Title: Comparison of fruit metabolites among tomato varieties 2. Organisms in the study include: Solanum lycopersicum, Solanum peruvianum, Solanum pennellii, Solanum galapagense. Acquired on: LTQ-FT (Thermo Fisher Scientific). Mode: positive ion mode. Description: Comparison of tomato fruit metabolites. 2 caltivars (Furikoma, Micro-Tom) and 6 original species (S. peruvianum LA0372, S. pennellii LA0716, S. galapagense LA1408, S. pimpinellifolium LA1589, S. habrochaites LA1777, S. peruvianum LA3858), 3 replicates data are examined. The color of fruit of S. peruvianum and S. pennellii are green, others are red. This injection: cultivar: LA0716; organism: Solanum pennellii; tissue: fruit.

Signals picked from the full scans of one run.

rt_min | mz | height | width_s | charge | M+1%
42.50 | 1103.707 | 1.4e4 | 88 | - | -
42.53 | 309.998 | 1.8e4 | 19 | - | -
42.57 | 717.423 | 2.4e4 | 8 | - | -
42.57 | 744.556 | 1.8e4 | 121 | - | -
42.60 | 767.534 | 1.3e4 | 61 | - | -
42.60 | 782.571 | 1.3e4 | 36 | - | -
42.64 | 682.403 | 4.2e4 | 22 | 1 | 32
42.64 | 308.001 | 1.9e4 | 10 | - | -
42.64 | 818.415 | 1.5e4 | 21 | - | -
42.64 | 469.348 | 1.1e4 | 52 | - | -
42.67 | 379.039 | 9.5e4 | 23 | - | -
42.67 | 1141.663 | 1.3e4 | 14 | - | -
42.67 | 756.557 | 1.2e4 | 16 | - | -
42.77 | 1142.673 | 1.1e4 | 12 | - | -
42.80 | 938.574 | 1.2e5 | 9 | 1 | 41
42.80 | 377.042 | 9.5e4 | 43 | - | -
42.80 | 478.302 | 4.3e4 | 13 | - | -
42.80 | 959.502 | 3.7e4 | 9 | - | -
42.80 | 359.207 | 2.9e4 | 9 | - | -
42.80 | 952.590 | 2.2e4 | 9 | - | -
42.80 | 838.304 | 1.5e4 | 11 | - | -
42.80 | 943.529 | 1.4e4 | 9 | - | -
42.83 | 443.265 | 1.4e5 | 15 | 1 | 20
42.83 | 1069.553 | 4.9e4 | 13 | 1 | 67
42.83 | 381.036 | 2.9e4 | 63 | - | -
42.83 | 309.998 | 2.2e4 | 62 | - | -
42.83 | 443.259 | 2.0e4 | 11 | - | -
42.83 | 1041.054 | 1.8e4 | 11 | - | -
42.83 | 836.309 | 1.8e4 | 9 | - | -
42.83 | 695.451 | 1.3e4 | 9 | - | -
42.83 | 492.274 | 1.1e4 | 7 | - | -
42.87 | 236.185 | 6.7e4 | 7 | - | -
42.87 | 694.371 | 1.5e4 | 13 | - | -
42.92 | 607.266 | 1.1e4 | 30 | - | -
42.92 | 540.939 | 1.1e4 | 50 | - | -
42.95 | 496.333 | 9.8e4 | 19 | 1 | 19
42.95 | 379.039 | 9.2e4 | 45 | 1 | 9
42.95 | 377.042 | 8.8e4 | 16 | - | -
42.95 | 1123.641 | 1.5e4 | 38 | - | -
42.98 | 496.348 | 3.9e4 | 19 | 1 | 30
42.98 | 1104.619 | 1.4e4 | 8 | 1 | 74
43.01 | 540.604 | 1.1e4 | 62 | - | -
43.06 | 381.036 | 2.7e4 | 8 | - | -
43.06 | 1084.537 | 1.4e4 | 19 | - | -
43.09 | 236.184 | 8.9e4 | 30 | - | -
43.12 | 540.621 | 1.4e4 | 12 | - | -
43.12 | 492.274 | 1.2e4 | 11 | - | -
43.15 | 492.282 | 8.5e4 | 12 | 1 | 26
43.15 | 387.202 | 2.2e4 | 32 | - | -
43.15 | 327.272 | 1.1e4 | 54 | - | -
43.17 | 373.223 | 4.3e4 | 9 | - | -
43.17 | 295.227 | 4.3e4 | 9 | - | -
43.17 | 461.276 | 2.2e4 | 11 | - | -
43.20 | 443.259 | 3.9e4 | 15 | 1 | 22
43.20 | 308.001 | 2.7e4 | 36 | - | -
43.20 | 1040.557 | 1.9e4 | 19 | 2 | 106
43.20 | 1083.535 | 1.8e4 | 23 | - | -
43.20 | 694.037 | 1.5e4 | 20 | - | -
43.20 | 952.524 | 1.2e4 | 8 | - | -
43.24 | 959.504 | 9.9e4 | 10 | 1 | 36
43.24 | 952.556 | 8.1e4 | 13 | 1 | 47
43.24 | 478.303 | 7.6e4 | 13 | - | -
43.24 | 1069.555 | 6.2e4 | 17 | 1 | 71
43.24 | 952.591 | 5.5e4 | 15 | 1 | 51
43.24 | 943.534 | 3.8e4 | 10 | 1 | 54
43.24 | 838.308 | 2.9e4 | 12 | - | -
43.24 | 695.452 | 1.9e4 | 12 | - | -
43.24 | 522.358 | 1.8e4 | 15 | - | -
43.24 | 1398.865 | 1.8e4 | 20 | - | -
43.24 | 499.232 | 1.1e4 | 10 | - | -
43.27 | 457.246 | 5.6e4 | 13 | 1 | 24
43.27 | 373.224 | 4.5e4 | 8 | - | -
43.27 | 311.655 | 2.2e4 | 15 | - | -
43.27 | 836.312 | 2.1e4 | 13 | - | -
43.27 | 966.610 | 1.9e4 | 17 | - | -
43.37 | 1120.743 | 1.1e4 | 29 | - | -
43.40 | 488.272 | 2.5e4 | 9 | - | -
43.40 | 954.589 | 1.9e4 | 29 | - | -
43.43 | 613.473 | 6.8e4 | 33 | 1 | 44
43.43 | 682.405 | 2.4e4 | 32 | - | -
43.46 | 955.624 | 7.4e4 | 42 | 1 | 39
43.46 | 937.380 | 4.2e4 | 14 | 1 | 66
43.46 | 1140.661 | 3.5e4 | 277 | - | -
43.46 | 485.313 | 3.5e4 | 16 | - | -
43.46 | 921.546 | 2.9e4 | 10 | 1 | 73
43.46 | 1397.864 | 2.4e4 | 24 | - | -
43.46 | 776.524 | 2.0e4 | 35 | - | -
43.46 | 142.098 | 1.7e4 | 37 | - | -
43.46 | 485.305 | 1.1e4 | 12 | - | -
43.48 | 329.099 | 1.2e5 | 12 | 1 | 20
43.48 | 329.106 | 8.1e4 | 10 | - | -
43.48 | 329.108 | 2.0e4 | 12 | - | -
43.51 | 236.184 | 9.0e4 | 21 | - | -
43.51 | 613.503 | 1.4e4 | 31 | - | -
43.54 | 775.519 | 5.1e4 | 36 | - | -
43.54 | 937.566 | 4.2e4 | 35 | - | -
43.54 | 492.318 | 2.6e4 | 14 | - | -
43.54 | 937.619 | 1.5e4 | 26 | - | -
43.54 | 966.572 | 1.4e4 | 12 | - | -
43.54 | 955.592 | 1.2e4 | 19 | - | -
